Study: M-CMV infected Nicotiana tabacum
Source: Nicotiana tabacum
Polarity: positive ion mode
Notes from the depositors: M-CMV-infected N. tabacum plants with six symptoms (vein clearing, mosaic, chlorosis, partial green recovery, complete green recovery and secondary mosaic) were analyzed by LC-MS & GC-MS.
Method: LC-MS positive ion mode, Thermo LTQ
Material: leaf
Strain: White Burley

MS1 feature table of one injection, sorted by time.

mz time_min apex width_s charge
179.2 1.15 8.4e4 2 -
114.1 1.15 8.2e4 2 -
324.0 1.16 1.7e6 3 -
195.2 1.16 1.0e5 2 -
163.1 1.17 8.9e7 2 1
324.8 1.17 7.0e6 2 1
360.4 1.17 1.8e5 3 -
235.8 1.17 1.7e5 7 -
362.9 1.17 1.0e5 3 -
93.0 1.22 4.6e5 5 1
354.8 1.22 8.5e4 3 -
360.9 1.23 2.3e5 6 -
323.5 1.23 1.7e5 3 -
159.1 1.26 1.0e5 21 -
210.0 1.26 1.9e6 5 1
144.1 1.26 1.3e5 2 -
172.1 1.26 9.2e4 2 -
192.9 1.27 2.0e5 5 -
438.0 1.27 1.4e5 6 1
401.7 1.27 1.1e5 5 1
222.1 1.28 4.9e5 2 1
202.2 1.28 4.2e5 2 1
341.2 1.31 1.1e5 2 -
91.0 1.31 7.2e4 21 -
179.1 1.31 1.2e6 2 1
357.2 1.31 4.5e5 1 1
124.0 1.31 3.0e5 2 1
332.3 1.32 2.9e5 2 1
339.0 1.32 1.0e5 3 -
161.1 1.32 1.7e7 2 1
321.0 1.32 2.8e5 3 1
233.8 1.32 1.6e5 3 1
320.1 1.32 7.3e4 2 -
320.7 1.33 1.3e5 3 -
130.1 1.33 1.1e5 2 -
147.1 1.34 9.3e4 3 -
186.1 1.36 6.3e6 2 1
371.0 1.36 8.0e5 1 1
370.3 1.36 9.3e4 2 -
138.0 1.37 5.3e6 1 1
367.0 1.37 1.8e5 1 1
323.0 1.37 1.6e5 2 -
185.2 1.37 1.1e5 3 -
182.1 1.38 7.8e5 2 1
429.8 1.38 2.0e5 1 1
245.1 1.39 1.2e6 2 1
488.9 1.39 8.7e5 2 1
261.8 1.39 1.7e5 2 1
142.1 1.39 1.2e5 1 -
256.1 1.41 1.8e5 3 1
324.8 1.41 8.0e4 2 1
136.0 1.42 2.0e5 2 -
599.6 1.43 1.3e5 2 1
205.0 1.45 4.2e5 2 1
188.0 1.45 9.5e4 2 -
96.0 1.46 2.8e5 10 -
176.0 1.47 1.1e5 2 -
132.1 1.48 2.9e6 2 1
263.0 1.48 8.7e4 2 1
268.2 1.49 1.0e5 2 -
102.1 1.49 9.0e4 21 -
135.1 1.53 3.0e7 2 1
268.9 1.53 1.4e6 2 1
348.2 1.53 4.3e5 1 1
268.2 1.53 2.3e5 2 -
208.0 1.53 1.7e5 2 -
412.9 1.54 1.0e5 3 1
132.0 1.54 2.9e6 2 1
265.9 1.54 2.9e5 2 1
284.1 1.56 8.5e4 1 -
168.1 1.58 1.4e5 2 -
375.2 1.58 7.5e4 2 1
126.1 1.58 1.2e5 1 1
102.0 1.59 8.6e4 9 -
91.0 1.61 7.2e4 9 -
169.1 1.64 2.7e5 2 1
237.8 1.65 4.5e5 2 1
474.4 1.65 2.1e5 2 1
88.0 1.66 4.1e5 2 -
95.9 1.66 3.1e5 3 -
270.1 1.68 7.6e4 2 1
328.1 1.69 9.1e4 2 1
307.0 1.70 8.6e4 2 -
87.9 1.71 2.5e7 3 1
211.0 1.71 1.4e5 3 1
238.0 1.71 1.0e5 2 -
160.9 1.72 1.9e5 4 -
95.7 1.73 2.6e5 4 -
789.6 1.76 2.5e5 2 1
270.1 1.76 1.1e5 2 1
282.1 1.76 8.9e4 3 1
789.6 1.81 2.5e5 2 1
403.5 1.81 1.0e5 2 1
304.1 1.81 7.3e4 16 -
220.1 1.81 1.0e6 2 1
439.1 1.81 1.7e5 2 1
236.9 1.81 1.1e5 3 -
96.2 1.85 5.9e5 7 -
627.6 1.87 2.7e5 2 1
174.1 1.90 7.9e6 2 1
